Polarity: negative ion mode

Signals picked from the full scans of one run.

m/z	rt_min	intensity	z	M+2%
354.060	1.33	1.4e1	-	-
433.933	1.33	1.1e1	-	-
254.077	1.34	3.9e1	-	-
500.958	1.34	1.8e1	-	-
890.947	1.34	3.1e1	-	-
855.963	1.34	2.0e1	-	-
167.026	1.34	1.6e1	-	-
160.012	1.34	1.2e1	-	-
837.970	1.34	9.1e0	-	-
410.949	1.35	2.7e1	-	-
538.923	1.35	2.4e1	-	-
546.859	1.35	2.2e1	-	-
611.142	1.35	8.1e0	-	-
771.963	1.36	5.1e1	-	-
486.019	1.36	3.0e1	-	-
452.956	1.36	1.8e1	-	-
360.218	1.37	2.1e1	-	-
592.885	1.37	1.2e1	-	-
1132.019	1.38	3.8e1	-	-
540.900	1.38	2.5e1	-	-
764.105	1.38	1.5e1	-	-
116.931	1.38	1.3e1	-	-
872.954	1.38	9.1e0	-	-
891.169	1.39	4.5e1	1	-
772.973	1.39	4.3e1	-	-
527.956	1.39	1.3e1	-	-
358.217	1.40	2.5e1	-	-
195.037	1.40	2.5e1	-	-
838.961	1.40	1.7e1	-	-
819.003	1.40	1.3e1	-	-
757.358	1.40	8.1e0	-	-
455.987	1.40	3.2e1	-	-
438.988	1.40	2.6e1	-	-
247.845	1.40	2.1e1	-	-
360.747	1.40	1.5e1	-	-
740.039	1.41	3.7e1	-	-
508.915	1.41	3.5e1	-	-
853.949	1.41	3.3e1	-	-
388.048	1.41	2.1e1	-	-
441.992	1.41	1.6e1	-	-
168.892	1.41	1.3e1	-	-
183.017	1.41	1.1e1	-	-
793.949	1.41	1.0e1	-	-
689.078	1.42	4.6e1	-	-
1423.129	1.42	4.2e1	-	-
1100.040	1.42	2.9e1	-	-
807.929	1.42	2.8e1	-	-
360.276	1.43	2.8e1	-	-
358.225	1.43	2.4e1	-	-
195.976	1.43	2.1e1	-	-
820.174	1.43	1.3e1	-	-
707.013	1.43	1.2e1	-	-
1383.159	1.43	1.1e1	-	-
1690.265	1.44	4.6e1	1	-
721.014	1.44	4.3e1	1	-
697.097	1.44	2.1e1	-	-
651.987	1.44	2.0e1	-	-
745.046	1.44	1.8e1	-	-
725.037	1.44	1.5e1	-	-
1077.046	1.45	5.7e1	-	-
760.001	1.45	3.6e1	-	-
438.974	1.45	2.9e1	-	-
363.045	1.45	1.4e1	-	-
651.118	1.45	5.1e1	-	-
668.080	1.45	5.0e1	1	-
687.086	1.45	4.9e1	-	-
179.049	1.45	4.3e1	-	-
1424.108	1.45	2.5e1	-	-
1161.075	1.45	1.4e1	-	-
338.068	1.46	5.6e1	-	-
764.032	1.46	5.2e1	1	-
315.000	1.46	2.4e1	-	-
735.072	1.46	1.7e1	-	-
177.037	1.46	1.6e1	-	-
662.075	1.46	1.2e1	-	-
135.060	1.46	9.7e0	-	-
816.982	1.47	5.0e1	-	-
160.008	1.47	4.2e1	-	-
404.046	1.47	3.9e1	-	-
1063.072	1.47	3.2e1	-	-
996.157	1.47	2.6e1	-	-
1161.045	1.47	1.8e1	-	-
716.025	1.47	1.8e1	-	-
354.061	1.48	4.2e1	-	-
330.034	1.48	3.7e1	-	-
495.935	1.48	3.7e1	-	-
442.001	1.48	2.6e1	-	-
227.024	1.48	2.3e1	-	-
555.922	1.48	2.3e1	-	-
652.116	1.48	1.5e1	-	-
763.074	1.49	2.3e1	-	-
1163.015	1.49	1.2e1	-	-
1023.138	1.50	3.6e1	-	-
761.027	1.50	1.5e1	-	-
970.187	1.51	2.2e1	-	-
479.952	1.51	1.6e1	-	-
1060.082	1.51	1.6e1	-	-
226.875	1.51	1.1e1	-	-
1077.065	1.51	4.3e1	-	-
179.049	1.51	3.9e1	-	-
620.015	1.51	1.8e1	-	-
388.042	1.52	2.8e1	-	-
839.137	1.52	2.5e1	-	-
1059.101	1.52	2.5e1	-	-
812.981	1.53	1.3e1	-	-
899.086	1.54	2.7e1	-	-
330.994	1.55	1.9e1	-	-
611.138	1.55	1.4e1	-	-
588.004	1.56	2.4e1	-	-
867.962	1.56	2.1e1	-	-
1380.140	1.56	2.0e1	-	-
479.904	1.56	1.4e1	-	-
602.961	1.56	5.2e1	-	-
111.009	1.56	3.6e1	-	-
900.079	1.56	8.1e0	-	-
191.019	1.57	3.5e1	-	-
400.000	1.57	2.7e1	-	-
640.907	1.57	2.1e1	-	-
475.937	1.57	1.3e1	-	-
905.896	1.57	9.1e0	-	-
361.323	1.58	1.8e1	-	-
429.949	1.58	1.1e1	-	-
360.694	1.59	2.2e1	-	-
358.217	1.59	1.9e1	-	-
184.868	1.59	1.6e1	-	-
229.021	1.59	6.1e0	-	-
718.051	1.60	5.1e1	-	-
152.898	1.60	3.7e1	-	-
892.157	1.60	1.8e1	-	-
740.048	1.61	5.5e1	-	-
870.931	1.61	2.2e1	-	-
765.977	1.61	2.0e1	-	-
363.044	1.61	2.0e1	-	-
520.070	1.61	1.4e1	-	-
1227.002	1.61	1.2e1	-	-
436.048	1.61	1.0e1	-	-
101.027	1.61	9.3e0	-	-
180.003	1.62	3.6e1	-	-
482.901	1.62	2.1e1	-	-
138.974	1.62	6.1e0	-	-
743.021	1.62	6.0e1	-	-
1114.056	1.62	4.8e1	-	-
606.867	1.62	3.0e1	-	-
834.973	1.62	2.5e1	-	-
893.174	1.62	1.8e1	-	-
546.870	1.62	1.5e1	-	-
412.954	1.62	1.5e1	-	-
1154.021	1.63	3.3e1	-	-
762.117	1.63	3.1e1	-	-
179.996	1.63	2.7e1	-	-
920.844	1.63	1.7e1	-	-
134.979	1.63	1.3e1	-	-
400.005	1.64	2.8e1	-	-
458.948	1.64	2.2e1	-	-
820.170	1.64	2.0e1	-	-
357.191	1.64	1.5e1	-	-
163.982	1.64	1.2e1	-	-
428.957	1.65	5.9e1	-	-
691.009	1.65	4.8e1	-	-
278.075	1.65	3.2e1	-	-
1529.003	1.65	1.8e1	-	-
663.039	1.65	8.2e0	-	-
128.036	1.66	1.2e1	-	-
128.934	1.66	1.2e1	-	-
1167.950	1.66	8.1e0	-	-
446.907	1.66	7.1e0	-	-
774.979	1.67	5.0e1	-	-
439.987	1.67	4.8e1	-	-
438.993	1.67	4.3e1	-	-
357.271	1.67	3.6e1	-	-
1138.009	1.67	2.6e1	-	-
1527.967	1.67	2.5e1	-	-
1525.994	1.67	1.4e1	-	-
116.928	1.67	1.0e1	-	-
757.395	1.67	8.1e0	-	-
891.176	1.67	4.3e1	-	-
834.961	1.67	3.7e1	-	-
1115.043	1.67	3.4e1	-	-
388.049	1.67	3.3e1	-	-
891.166	1.68	5.4e1	-	-
637.106	1.68	4.9e1	-	-
511.994	1.68	4.1e1	-	-
241.001	1.68	3.8e1	-	-
760.008	1.68	2.8e1	-	-
1098.063	1.68	2.2e1	-	-
1226.984	1.68	2.0e1	-	-
798.992	1.68	1.5e1	-	-
101.027	1.68	1.1e1	-	-
505.923	1.68	1.1e1	-	-
359.387	1.69	5.6e1	-	-
607.907	1.69	5.4e1	-	-
773.975	1.69	4.7e1	-	-
360.542	1.69	4.6e1	-	-
606.873	1.69	2.5e1	-	-
276.988	1.69	2.3e1	-	-
168.893	1.69	2.1e1	-	-
145.048	1.69	1.7e1	-	-
639.114	1.69	1.5e1	-	-
508.910	1.70	5.6e1	1	-
867.946	1.70	5.3e1	-	-
